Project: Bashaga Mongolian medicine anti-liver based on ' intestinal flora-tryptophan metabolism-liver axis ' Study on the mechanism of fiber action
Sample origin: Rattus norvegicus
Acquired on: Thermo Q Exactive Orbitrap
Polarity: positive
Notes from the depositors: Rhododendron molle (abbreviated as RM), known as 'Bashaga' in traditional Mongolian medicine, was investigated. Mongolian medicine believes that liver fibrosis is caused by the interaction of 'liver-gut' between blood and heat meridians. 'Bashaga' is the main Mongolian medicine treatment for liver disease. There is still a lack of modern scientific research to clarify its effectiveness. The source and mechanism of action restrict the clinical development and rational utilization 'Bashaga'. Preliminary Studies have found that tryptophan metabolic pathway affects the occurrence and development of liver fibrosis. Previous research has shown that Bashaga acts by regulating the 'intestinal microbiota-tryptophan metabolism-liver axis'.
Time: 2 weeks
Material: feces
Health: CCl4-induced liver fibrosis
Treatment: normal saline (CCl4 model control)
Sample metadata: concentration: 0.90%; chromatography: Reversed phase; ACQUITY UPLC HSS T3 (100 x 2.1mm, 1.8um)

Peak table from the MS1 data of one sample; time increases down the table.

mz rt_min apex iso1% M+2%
149.941 0.07 8.8e5 - -
176.960 0.11 1.1e6 - -
131.930 0.11 9.2e5 - -
199.976 0.11 7.4e5 - -
155.975 0.54 1.0e6 - -
111.969 0.68 9.5e5 - -
107.951 0.72 7.0e5 - -
131.930 0.83 6.5e5 - -
178.991 0.83 5.0e5 - -
141.953 0.83 2.3e5 - -
159.962 0.83 2.0e5 - -
258.990 0.97 2.1e6 - -
221.931 0.97 1.4e6 - -
244.947 0.97 1.4e6 - -
249.926 0.97 8.9e5 - -
145.010 0.97 7.1e5 - -
227.945 0.97 5.9e5 - -
272.942 0.97 4.3e5 - -
125.038 1.01 2.0e6 - -
124.041 1.01 1.6e6 - -
248.901 1.01 1.4e6 - -
309.974 1.01 9.0e5 - -
318.909 1.01 8.8e5 - -
242.951 1.01 8.6e5 - -
251.951 1.01 6.7e5 - -
300.898 1.01 5.6e5 - -
188.956 1.01 5.0e5 - -
160.046 1.01 4.5e5 - -
151.027 1.01 2.2e5 - -
147.163 1.01 2.2e5 - -
362.882 1.01 1.9e5 - -
330.931 1.04 2.3e6 35 -
372.944 1.04 2.1e6 - -
304.969 1.04 2.1e6 - -
142.035 1.04 2.1e6 - -
167.013 1.04 2.1e6 - -
403.937 1.04 2.0e6 - -
245.995 1.04 1.9e6 - -
348.942 1.04 1.9e6 36 -
240.953 1.04 1.8e6 - -
382.928 1.04 1.7e6 39 50
270.945 1.04 1.7e6 - -
470.912 1.04 1.6e6 - -
220.944 1.04 1.5e6 - -
120.981 1.04 1.4e6 - -
263.010 1.04 1.4e6 - -
269.949 1.04 1.4e6 - -
374.942 1.04 1.4e6 40 -
258.964 1.04 1.3e6 - -
260.010 1.04 1.3e6 - -
183.963 1.04 1.2e6 - -
289.957 1.04 1.2e6 - -
191.989 1.04 1.2e6 - -
174.025 1.04 1.2e6 - -
214.005 1.04 1.2e6 - -
305.970 1.04 1.2e6 - -
306.967 1.04 1.2e6 - -
418.914 1.04 1.2e6 - -
192.987 1.04 1.1e6 - -
484.892 1.04 1.1e6 - -
440.919 1.04 1.1e6 - -
129.979 1.04 1.1e6 - -
373.945 1.04 1.1e6 - -
162.994 1.04 1.0e6 - -
262.007 1.04 1.0e6 - -
346.909 1.04 9.8e5 - -
442.917 1.04 9.7e5 - -
328.898 1.04 9.7e5 - -
230.890 1.04 9.6e5 - -
469.914 1.04 9.6e5 - -
184.960 1.04 9.4e5 - -
162.008 1.04 9.3e5 - -
332.964 1.04 9.3e5 - -
304.933 1.04 9.0e5 - -
556.899 1.04 8.9e5 - -
156.051 1.04 8.5e5 - -
312.920 1.04 8.5e5 - -
314.953 1.04 7.8e5 - -
426.901 1.04 7.6e5 - -
246.979 1.04 7.5e5 - -
119.031 1.04 7.3e5 - -
171.044 1.04 7.0e5 - -
204.928 1.04 6.9e5 - -
250.939 1.04 6.7e5 - -
108.962 1.04 6.7e5 - -
204.968 1.04 6.6e5 - -
260.961 1.04 6.5e5 - -
425.953 1.04 6.5e5 - -
214.912 1.04 6.4e5 - -
144.992 1.04 5.9e5 - -
149.953 1.04 5.8e5 - -
124.025 1.04 5.4e5 - -
271.917 1.04 5.3e5 - -
486.890 1.04 5.3e5 - -
119.019 1.04 5.0e5 - -
414.883 1.04 5.0e5 - -
385.876 1.04 4.6e5 - -
165.051 1.04 2.8e5 - -
316.876 1.04 2.5e5 - -
131.129 1.08 1.5e6 - -
133.035 1.08 6.0e5 - -
272.903 1.08 5.7e5 - -
161.129 1.08 5.4e5 - -
146.997 1.08 4.4e5 - -
145.035 1.08 4.2e5 - -
158.012 1.08 4.0e5 - -
147.149 1.08 3.8e5 - -
130.123 1.08 3.7e5 - -
317.901 1.08 3.1e5 - -
215.088 1.11 1.4e6 - -
174.160 1.11 1.1e6 - -
158.165 1.11 8.8e5 - -
324.213 1.11 6.3e5 - -
245.234 1.11 2.7e5 - -
290.914 1.11 2.6e5 - -
204.135 1.11 2.4e5 - -
157.134 1.11 2.4e5 - -
227.116 1.14 1.2e6 - -
239.150 1.14 7.4e5 - -
170.093 1.14 5.1e5 - -
191.139 1.14 3.4e5 - -
237.908 1.14 3.0e5 - -
301.141 1.14 2.5e5 - -
122.082 1.14 2.1e5 - -
156.150 1.18 2.0e6 - -
309.166 1.18 1.7e6 12 -
182.093 1.18 1.6e6 - -
139.915 1.18 1.2e6 - -
198.087 1.18 7.9e5 - -
255.182 1.18 7.4e5 - -
110.072 1.18 5.9e5 - -
288.119 1.18 4.1e5 - -
218.150 1.18 2.9e5 - -
351.176 1.18 2.4e5 - -
307.115 1.22 4.6e5 - -
112.082 1.22 3.6e5 - -
318.130 1.22 2.5e5 - -
273.145 1.25 2.3e6 - -
291.155 1.25 1.5e6 - -
106.050 1.25 1.4e6 - -
392.167 1.25 1.4e6 16 -
124.044 1.25 7.3e5 - -
337.172 1.25 4.9e5 - -
244.129 1.25 4.7e5 - -
272.124 1.25 4.4e5 - -
116.035 1.25 4.2e5 - -
130.098 1.25 3.0e5 - -
147.077 1.29 2.3e6 - -
167.074 1.29 2.3e6 - -
187.144 1.29 2.2e6 - -
131.930 1.29 2.1e6 - -
134.118 1.29 2.0e6 - -
272.964 1.29 1.9e6 - -
149.941 1.29 1.7e6 - -
262.140 1.29 1.5e6 - -
262.050 1.29 1.5e6 - -
210.088 1.29 1.3e6 - -
224.113 1.29 1.2e6 - -
237.957 1.29 1.2e6 - -
304.151 1.29 1.1e6 - -
265.023 1.29 1.1e6 - -
305.125 1.29 1.0e6 - -
255.145 1.29 1.0e6 - -
219.134 1.29 9.6e5 - -
134.060 1.29 9.1e5 - -
175.144 1.29 8.8e5 - -
230.187 1.29 8.3e5 - -
133.927 1.29 8.2e5 - -
302.135 1.29 8.1e5 - -
293.171 1.29 7.7e5 - -
252.135 1.29 7.3e5 - -
321.130 1.29 6.7e5 - -
216.063 1.29 6.7e5 - -
172.957 1.29 6.4e5 - -
286.176 1.29 5.9e5 - -
151.938 1.29 5.9e5 - -
214.119 1.29 5.8e5 - -
261.145 1.29 5.5e5 - -
158.093 1.29 5.5e5 - -
336.140 1.29 4.9e5 - -
296.134 1.29 4.6e5 - -
272.197 1.29 4.4e5 - -
416.203 1.29 4.4e5 - -
246.157 1.29 4.4e5 - -
210.043 1.29 4.3e5 - -
249.145 1.29 4.2e5 - -
242.187 1.29 3.9e5 - -
280.130 1.29 3.9e5 - -
240.098 1.29 3.9e5 - -
280.166 1.29 3.4e5 - -
218.187 1.29 3.4e5 - -
274.140 1.29 3.3e5 - -
349.161 1.29 2.7e5 - -
263.124 1.29 2.0e5 - -
152.071 1.32 2.4e6 - -
169.097 1.32 2.3e6 - -
302.171 1.32 2.3e6 - -
294.003 1.32 2.2e6 - -
234.990 1.32 2.2e6 - -
132.066 1.32 2.0e6 - -
239.139 1.32 1.9e6 - -
180.087 1.32 1.8e6 - -
453.027 1.32 1.7e6 - -
200.176 1.32 1.6e6 - -
231.145 1.32 1.6e6 - -
192.123 1.32 1.5e6 - -
298.097 1.32 1.5e6 - -
328.187 1.32 1.5e6 - -
200.044 1.32 1.4e6 - -
113.071 1.32 1.4e6 - -
275.160 1.32 1.3e6 25 -
233.982 1.32 1.0e6 - -
333.166 1.32 1.0e6 - -
199.025 1.32 1.0e6 - -
382.044 1.32 9.8e5 - -
194.103 1.32 9.8e5 - -
266.160 1.32 9.1e5 - -
137.071 1.32 8.4e5 - -
303.155 1.32 8.4e5 - -
208.031 1.32 8.2e5 - -
252.108 1.32 7.8e5 - -
220.975 1.32 7.5e5 - -
217.155 1.32 7.3e5 - -
167.082 1.32 7.2e5 - -
234.098 1.32 7.1e5 - -
285.145 1.32 6.9e5 - -
233.150 1.32 6.9e5 - -
177.087 1.32 6.7e5 - -
229.155 1.32 6.6e5 - -
323.145 1.32 6.5e5 - -
236.113 1.32 6.5e5 - -
143.019 1.32 6.5e5 - -
196.108 1.32 6.4e5 - -
275.993 1.32 6.4e5 - -
215.972 1.32 6.3e5 - -
252.956 1.32 6.0e5 - -
279.000 1.32 5.9e5 - -
308.134 1.32 5.9e5 - -
315.155 1.32 5.8e5 - -
234.109 1.32 5.4e5 - -
415.053 1.32 5.4e5 - -
253.001 1.32 5.2e5 - -
282.119 1.32 5.1e5 - -
247.166 1.32 5.0e5 - -
262.985 1.32 4.9e5 - -
250.093 1.32 4.8e5 - -
230.078 1.32 4.8e5 - -
314.135 1.32 4.7e5 - -
212.176 1.32 4.6e5 - -
259.129 1.32 4.6e5 - -
139.531 1.32 4.6e5 - -
114.055 1.32 4.5e5 - -
259.166 1.32 4.5e5 - -
286.140 1.32 4.4e5 - -
229.119 1.32 4.1e5 - -
263.160 1.32 4.0e5 - -
226.119 1.32 4.0e5 - -
383.123 1.32 3.9e5 - -
289.187 1.32 3.8e5 - -
229.988 1.32 3.7e5 - -
235.129 1.32 3.7e5 - -
197.962 1.32 3.7e5 - -
254.114 1.32 3.6e5 - -
120.102 1.32 3.5e5 - -
333.177 1.32 3.3e5 - -
199.108 1.32 3.2e5 - -
276.192 1.32 3.2e5 - -
321.177 1.32 3.1e5 - -
332.145 1.32 3.1e5 - -
239.114 1.32 3.1e5 - -
224.600 1.32 3.0e5 - -
284.992 1.32 2.8e5 - -
333.141 1.32 2.7e5 - -
173.056 1.32 2.2e5 - -
176.128 1.36 2.3e6 - -
421.020 1.36 2.2e6 - -
134.081 1.36 2.1e6 - -
202.071 1.36 1.8e6 - -
208.118 1.36 1.7e6 - -
186.969 1.36 1.7e6 - -
240.956 1.36 1.7e6 - -
295.012 1.36 1.6e6 - -
132.959 1.36 1.5e6 - -
215.103 1.36 1.5e6 - -
146.081 1.36 1.4e6 - -
206.139 1.36 1.2e6 - -
218.103 1.36 1.2e6 - -
219.035 1.36 1.1e6 - -
330.119 1.36 1.1e6 - -
144.618 1.36 1.0e6 - -
325.022 1.36 9.5e5 - -
355.032 1.36 9.3e5 - -
260.053 1.36 8.9e5 - -
104.071 1.36 8.7e5 - -
307.150 1.36 7.5e5 - -
244.166 1.36 6.9e5 - -
245.077 1.36 6.6e5 - -
144.959 1.36 6.4e5 - -
220.082 1.36 6.4e5 - -
385.043 1.36 6.2e5 - -
198.969 1.36 6.1e5 - -
158.081 1.36 6.1e5 - -
238.129 1.36 6.0e5 - -
273.120 1.36 5.9e5 - -
184.020 1.36 5.4e5 - -
402.163 1.36 5.4e5 - -
275.135 1.36 5.2e5 - -
213.124 1.36 4.9e5 - -
243.146 1.36 4.8e5 - -
216.980 1.36 4.5e5 - -
154.967 1.36 4.4e5 - -
277.140 1.36 4.2e5 - -
129.066 1.36 3.4e5 - -
292.114 1.36 3.4e5 - -
197.092 1.36 2.6e5 - -
185.961 1.36 2.4e5 - -
228.171 1.36 2.2e5 - -
178.071 1.36 2.1e5 - -
139.039 1.36 1.9e5 - -
265.001 1.39 2.1e6 - -
263.993 1.39 1.5e6 - -
174.022 1.39 1.4e6 - -
173.042 1.39 1.2e6 - -
174.076 1.39 1.2e6 - -
291.138 1.39 1.2e6 - -
185.165 1.39 9.7e5 - -
204.980 1.39 9.0e5 - -
238.155 1.39 6.3e5 - -
216.123 1.39 5.0e5 - -
234.134 1.39 4.3e5 - -
203.972 1.39 3.6e5 - -
264.108 1.39 3.1e5 - -
256.129 1.39 1.7e5 - -
433.020 1.42 1.5e6 - -
289.057 1.42 1.4e6 - -
117.103 1.42 1.3e6 - -
266.124 1.42 1.2e6 - -
164.985 1.42 1.2e6 - -
206.995 1.42 1.0e6 - -
490.177 1.42 7.6e5 - -
100.076 1.42 7.5e5 - -
221.113 1.42 6.3e5 - -
192.087 1.42 5.6e5 - -
248.113 1.42 4.8e5 - -
133.050 1.42 4.5e5 - -
307.011 1.42 3.8e5 - -
248.124 1.42 3.8e5 - -
161.030 1.42 3.7e5 - -
258.098 1.42 3.3e5 - -
258.006 1.42 3.3e5 - -
123.044 1.42 2.8e5 - -
222.098 1.46 2.1e6 - -
162.076 1.46 1.9e6 - -
144.066 1.46 1.9e6 - -
127.039 1.46 1.8e6 - -
274.052 1.46 1.5e6 - -
163.060 1.46 1.4e6 - -
397.043 1.46 1.1e6 - -
337.022 1.46 1.1e6 - -
244.079 1.46 1.1e6 - -
277.001 1.46 9.7e5 - -
342.140 1.46 9.2e5 - -
274.092 1.46 9.2e5 - -
396.035 1.46 8.7e5 - -
310.114 1.46 7.8e5 - -
280.052 1.46 7.3e5 - -
265.046 1.46 7.2e5 - -
205.090 1.46 7.2e5 - -
292.103 1.46 6.5e5 - -
235.093 1.46 6.2e5 - -
262.104 1.46 6.0e5 - -
220.118 1.46 5.6e5 - -
133.098 1.46 5.3e5 - -
276.017 1.46 4.8e5 - -
109.029 1.46 4.4e5 - -
215.996 1.46 4.0e5 - -
367.032 1.46 3.5e5 - -
226.082 1.46 3.2e5 - -
460.039 1.46 2.8e5 - -
276.119 1.49 2.3e6 - -
157.061 1.49 1.9e6 - -
229.130 1.49 1.6e6 - -
175.108 1.49 1.5e6 - -
259.140 1.49 1.4e6 - -
168.066 1.49 1.3e6 - -
303.167 1.49 1.2e6 - -
320.146 1.49 1.1e6 - -
205.082 1.49 1.1e6 - -
188.092 1.49 1.0e6 - -
361.078 1.49 9.8e5 - -
203.103 1.49 8.0e5 - -
126.055 1.49 8.0e5 - -
187.072 1.49 6.9e5 - -
113.000 1.49 6.7e5 - -
173.092 1.49 6.3e5 - -
317.091 1.49 6.2e5 - -
242.114 1.49 5.9e5 - -
317.146 1.49 5.8e5 - -
218.114 1.49 5.1e5 - -
276.156 1.49 5.1e5 - -
